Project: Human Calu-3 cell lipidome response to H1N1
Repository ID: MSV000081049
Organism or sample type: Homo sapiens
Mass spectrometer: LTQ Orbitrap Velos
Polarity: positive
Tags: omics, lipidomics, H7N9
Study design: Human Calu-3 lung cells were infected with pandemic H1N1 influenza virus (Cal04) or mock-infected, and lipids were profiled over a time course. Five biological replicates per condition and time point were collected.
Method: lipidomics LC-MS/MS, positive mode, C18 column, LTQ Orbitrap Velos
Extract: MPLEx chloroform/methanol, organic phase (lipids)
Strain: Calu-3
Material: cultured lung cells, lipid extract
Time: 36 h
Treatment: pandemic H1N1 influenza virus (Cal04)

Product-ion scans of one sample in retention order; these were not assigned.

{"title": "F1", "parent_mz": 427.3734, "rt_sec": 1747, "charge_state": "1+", "mz_values": [269.1362, 287.1768, 129.0056, 409.3332, 111.0059, 410.3911, 367.2256, 141.1053, 369.2596, 315.3601, 251.2223, 339.3297], "intensity_values": [100, 25, 13, 8, 5, 3, 2, 2, 2, 1, 1, 1]}

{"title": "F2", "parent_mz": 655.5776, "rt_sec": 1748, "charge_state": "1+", "mz_values": [600.2133, 544.1490, 117.0686, 599.2136, 543.1514, 223.1083, 205.0990, 411.0546, 601.2114, 219.1125, 370.1817, 105.0324, 283.2570, 193.0985, 157.8369, 296.0356, 167.0806, 193.0585], "intensity_values": [100, 42, 20, 18, 16, 12, 8, 7, 5, 5, 5, 5, 5, 4, 4, 4, 4, 4]}

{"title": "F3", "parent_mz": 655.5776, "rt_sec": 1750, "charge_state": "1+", "mz_values": [600.2569, 639.5400, 599.1934, 638.4518, 601.3595, 536.4728, 544.3028, 571.2488, 598.3195, 341.0554, 221.1475, 331.1493, 340.1043, 432.3478, 372.2260, 613.4948, 400.2691, 293.1565], "intensity_values": [100, 37, 33, 24, 17, 11, 10, 9, 7, 6, 6, 6, 5, 5, 5, 5, 4, 4]}

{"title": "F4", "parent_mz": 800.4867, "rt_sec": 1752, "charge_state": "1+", "mz_values": [184.0460, 615.5737, 782.4747, 783.6283, 741.5731, 702.5608, 764.2512, 659.4591, 740.3809, 738.3335, 482.3682, 480.4280, 756.5912, 715.7783, 594.0206, 768.5630, 742.6982, 484.2796], "intensity_values": [100, 60, 54, 54, 39, 33, 29, 27, 26, 26, 23, 23, 21, 20, 20, 19, 19, 18]}

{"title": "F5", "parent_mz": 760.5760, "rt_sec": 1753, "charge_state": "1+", "mz_values": [184.0243, 742.6194, 525.3735, 524.2819, 631.2991, 575.5849, 743.5999, 505.1546, 675.3698, 444.2524, 281.0799, 219.2485, 504.4375, 630.3950, 606.6616, 697.3986, 733.5265, 547.3932], "intensity_values": [100, 16, 16, 14, 11, 11, 10, 8, 7, 6, 5, 5, 5, 5, 5, 4, 4, 4]}

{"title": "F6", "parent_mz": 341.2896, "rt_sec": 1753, "mz_values": [341.2885, 324.9828, 128.9518, 296.2906, 109.1001, 322.8780, 112.0332, 278.1753], "intensity_values": [100, 6, 2, 1, 1, 1, 1, 1]}

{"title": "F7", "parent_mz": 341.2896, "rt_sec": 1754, "mz_values": [323.2020, 281.2459, 299.1953, 267.2417, 324.1814, 209.1067, 155.1377, 239.2155, 296.2831, 211.2544, 297.0276, 263.3112, 137.1166, 285.1792, 243.2213, 319.7554, 295.2721, 171.1690], "intensity_values": [100, 55, 36, 14, 12, 12, 11, 10, 10, 10, 9, 9, 8, 8, 6, 6, 6, 6]}

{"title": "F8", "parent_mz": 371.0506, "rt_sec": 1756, "mz_values": [259.1141, 328.9483, 353.2260, 355.0753, 241.0989, 146.9598, 128.9815, 194.9877, 294.8967, 310.9124, 354.2897, 335.3120, 111.0973, 313.1953, 269.1067, 253.1209, 315.3165, 283.2849], "intensity_values": [100, 73, 45, 43, 31, 27, 23, 19, 12, 12, 6, 5, 4, 4, 3, 3, 3, 3]}

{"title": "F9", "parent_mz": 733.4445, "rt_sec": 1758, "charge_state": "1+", "mz_values": [716.4974, 184.0153, 698.4020, 715.6724, 417.2031, 648.3955, 714.4951, 185.0704, 673.4001, 689.2333, 489.2646, 592.5376, 419.2752, 651.3069, 660.3472, 548.4030, 479.4090, 529.4033], "intensity_values": [100, 43, 39, 20, 7, 7, 5, 5, 5, 5, 4, 4, 4, 3, 3, 3, 3, 3]}

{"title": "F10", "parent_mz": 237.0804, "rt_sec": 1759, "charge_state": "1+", "mz_values": [195.0337, 116.9667, 134.9770, 237.0807, 152.9874, 227.9227], "intensity_values": [100, 79, 10, 7, 3, 1]}

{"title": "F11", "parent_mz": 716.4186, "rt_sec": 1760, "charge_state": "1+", "mz_values": [184.0709, 191.1404, 151.0735, 207.1353, 401.2048, 135.0786, 133.0845, 219.1702, 192.1437, 149.0947, 165.0846, 164.1131, 521.8080, 218.9783, 417.9661, 390.9108, 578.3410, 187.2104], "intensity_values": [100, 38, 15, 12, 9, 7, 4, 4, 3, 3, 2, 2, 2, 2, 2, 2, 2, 2]}

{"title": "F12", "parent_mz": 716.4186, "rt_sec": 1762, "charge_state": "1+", "mz_values": [410.1571, 207.0219, 548.3156, 660.3920, 699.5226, 698.4911, 503.3844, 184.0533, 547.4552, 285.2299, 508.3575, 604.3159, 697.6244, 631.4440, 191.1289, 681.4711, 452.2856, 671.9777], "intensity_values": [100, 49, 49, 44, 32, 19, 14, 12, 10, 9, 9, 8, 8, 7, 7, 7, 6, 6]}
